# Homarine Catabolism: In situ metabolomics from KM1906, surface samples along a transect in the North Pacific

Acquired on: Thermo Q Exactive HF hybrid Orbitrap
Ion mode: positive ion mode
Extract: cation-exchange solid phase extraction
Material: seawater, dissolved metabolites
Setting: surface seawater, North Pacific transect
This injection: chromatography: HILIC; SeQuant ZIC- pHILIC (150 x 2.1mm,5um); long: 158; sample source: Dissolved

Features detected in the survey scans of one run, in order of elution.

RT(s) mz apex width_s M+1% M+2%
227 93.045 3.8e4 60 - -
227 225.135 2.8e4 71 - -
228 117.042 2.4e4 16 - -
228 322.911 1.9e4 98 - -
228 340.349 1.7e4 21 - -
228 334.311 1.7e4 67 - -
229 208.170 1.8e4 13 - -
229 116.035 1.6e4 10 - -
230 141.114 7.5e4 5 - -
230 318.028 3.8e4 163 - -
230 240.171 1.6e4 22 - -
230 136.040 1.6e4 22 - -
231 394.353 1.7e4 21 - -
231 88.096 1.7e4 28 - -
231 210.029 1.5e4 7 - -
232 123.117 1.7e4 16 - -
233 262.238 1.9e4 11 - -
233 275.278 1.6e4 21 - -
234 184.038 1.5e4 56 - -
235 182.118 4.3e4 13 - -
235 166.050 3.1e4 39 - -
235 396.917 3.0e4 106 - -
235 160.097 2.5e4 21 - -
235 104.037 1.8e4 120 - -
235 401.888 1.8e4 43 - -
235 227.201 1.6e4 51 - -
235 226.211 1.6e4 6 - -
235 437.346 1.5e4 43 - -
236 146.081 3.7e4 31 - -
236 209.013 2.1e4 32 - -
236 314.148 2.0e4 101 - -
236 65.027 1.8e4 33 - -
237 202.032 2.0e4 15 - -
238 482.406 1.6e4 39 - -
238 202.217 2.2e4 13 - -
238 105.034 1.7e4 24 - -
238 198.113 1.7e4 6 - -
238 88.022 1.7e4 46 - -
238 316.285 1.6e4 73 - -
239 222.113 1.7e4 16 - -
239 194.998 1.5e4 10 - -
240 140.046 2.1e4 20 - -
240 165.066 2.0e4 33 - -
240 227.332 1.9e4 26 - -
240 381.385 1.8e4 57 - -
240 408.369 1.7e4 11 - -
240 119.061 1.5e4 21 - -
241 399.395 1.5e4 35 - -
242 318.301 1.8e4 50 - -
244 84.058 2.2e4 16 - -
244 475.298 2.1e4 64 - -
244 141.984 1.5e4 44 - -
245 382.877 2.5e4 45 - -
245 255.076 1.8e4 55 - -
245 141.066 1.8e4 28 - -
245 251.985 1.8e4 68 - -
245 264.160 1.7e4 42 - -
245 425.268 1.7e4 21 - -
245 86.085 1.6e4 7 - -
245 382.131 1.5e4 10 - -
246 230.175 1.9e4 22 - -
249 158.097 1.6e4 46 - -
251 117.139 2.1e4 26 - -
251 125.083 1.8e4 41 - -
252 355.935 1.9e4 34 - -
252 230.917 1.8e4 21 - -
252 128.071 1.8e4 7 - -
252 166.080 1.7e4 24 - -
252 154.087 1.7e4 33 - -
252 246.243 1.5e4 16 - -
252 136.112 1.5e4 30 - -
252 115.087 5.1e4 21 - -
252 193.095 1.8e4 82 - -
255 104.108 1.8e4 16 - -
255 148.040 1.6e4 49 - -
255 112.113 1.5e4 90 - -
255 136.076 1.5e4 45 - -
256 140.034 2.5e4 33 - -
256 132.122 1.7e4 42 - -
256 211.200 1.5e4 51 - -
256 217.159 1.5e4 10 - -
258 218.212 1.9e4 71 - -
259 143.054 2.8e4 27 - -
259 218.073 2.1e4 28 - -
259 165.139 1.9e4 163 - -
259 355.935 1.5e4 20 - -
260 428.276 1.9e4 102 - -
260 123.056 1.8e4 51 - -
260 200.071 1.6e4 28 - -
262 366.374 1.8e4 32 - -
262 144.081 1.7e4 63 - -
262 183.161 1.5e4 7 - -
263 120.056 1.9e4 15 - -
263 140.082 1.8e4 8 - -
263 117.139 1.7e4 10 - -
263 319.055 1.7e4 16 - -
264 112.040 2.1e4 21 - -
264 246.243 1.5e4 7 - -
264 198.149 1.5e4 24 - -
266 399.892 2.0e4 152 - -
266 82.066 1.7e4 46 - -
266 405.136 4.4e4 37 - -
266 196.091 2.2e4 44 - -
266 227.201 1.9e4 25 - -
266 213.094 1.5e4 21 - -
267 158.097 1.8e4 22 - -
267 159.066 1.7e4 13 - -
268 150.085 1.6e4 47 - -
269 183.102 1.6e4 17 - -
269 167.082 1.5e4 18 - -
270 170.045 2.2e4 23 - -
270 304.249 1.9e4 52 - -
270 382.131 1.5e4 32 - -
271 246.134 2.2e4 24 - -
272 234.918 2.1e4 62 - -
272 202.144 1.7e4 63 - -
272 334.311 1.5e4 33 - -
273 384.157 2.7e4 34 - -
273 208.935 2.0e4 59 - -
273 304.176 1.9e4 17 - -
273 288.254 1.6e4 19 - -
273 219.134 1.5e4 25 - -
273 185.184 1.5e4 20 - -
274 206.140 3.1e4 93 - -
274 84.058 3.0e4 34 - -
274 709.516 1.8e4 119 - -
274 259.170 1.6e4 13 - -
274 188.000 1.6e4 23 - -
276 117.111 5.0e4 20 - -
276 354.099 3.0e4 30 - -
276 140.071 2.9e4 32 - -
276 99.081 2.8e4 14 - -
278 278.904 2.2e4 56 - -
279 93.041 5.0e4 218 - -
279 552.872 1.7e4 16 - -
279 213.114 1.7e4 22 - -
280 339.088 2.0e4 83 - -
280 273.254 1.7e4 38 - -
280 262.238 1.5e4 26 - -
281 153.077 1.8e4 10 - -
281 164.067 1.5e4 14 - -
282 168.158 1.6e4 62 - -
283 273.089 7.4e4 32 - -
283 114.105 2.7e4 10 - -
283 98.049 2.0e4 20 - -
283 394.353 1.9e4 63 - -
283 157.170 1.9e4 101 - -
283 227.201 1.6e4 52 - -
283 188.006 1.5e4 7 - -
284 97.042 2.4e4 28 - -
284 100.040 1.9e4 41 - -
284 126.092 1.9e4 22 - -
284 130.109 1.7e4 21 - -
284 399.395 1.6e4 16 - -
284 166.087 1.5e4 37 - -
285 185.117 1.6e4 6 - -
286 278.203 1.9e4 10 - -
286 399.347 1.5e4 13 - -
286 188.027 1.5e4 15 - -
287 123.117 1.7e4 82 - -
288 316.285 1.5e4 20 - -
289 227.326 1.8e4 12 - -
289 218.937 1.7e4 67 - -
289 126.066 1.7e4 40 - -
290 335.979 3.9e4 22 - -
290 425.267 1.5e4 23 - -
291 186.953 2.5e4 55 - -
291 200.128 1.9e4 45 - -
291 158.097 1.7e4 34 - -
291 101.060 1.7e4 35 - -
292 60.058 2.1e4 92 - -
292 180.102 1.7e4 53 - -
292 105.034 1.5e4 22 - -
292 120.081 1.5e4 20 - -
293 209.013 1.8e4 54 - -
293 240.232 1.6e4 11 - -
293 97.051 1.8e4 30 - -
294 89.060 2.1e4 42 - -
295 324.217 2.4e4 27 - -
295 273.976 2.1e4 26 - -
295 189.149 1.5e4 20 - -
295 212.165 1.5e4 26 - -
296 227.324 1.9e4 36 - -
296 391.961 1.5e4 9 - -
297 136.062 6.5e4 33 - -
297 160.133 2.2e4 137 - -
297 113.060 1.7e4 7 - -
297 261.144 1.5e4 7 - -
299 133.064 2.1e4 24 - -
299 428.276 2.1e4 12 - -
300 357.099 2.9e4 47 - -
300 358.234 2.2e4 35 - -
300 117.139 1.8e4 19 - -
300 416.374 1.7e4 22 - -
300 432.239 1.7e4 57 - -
300 278.203 1.6e4 22 - -
301 521.360 4.2e4 16 - -
302 371.327 2.0e4 38 - -
302 148.039 1.7e4 26 - -
302 275.176 1.5e4 13 - -
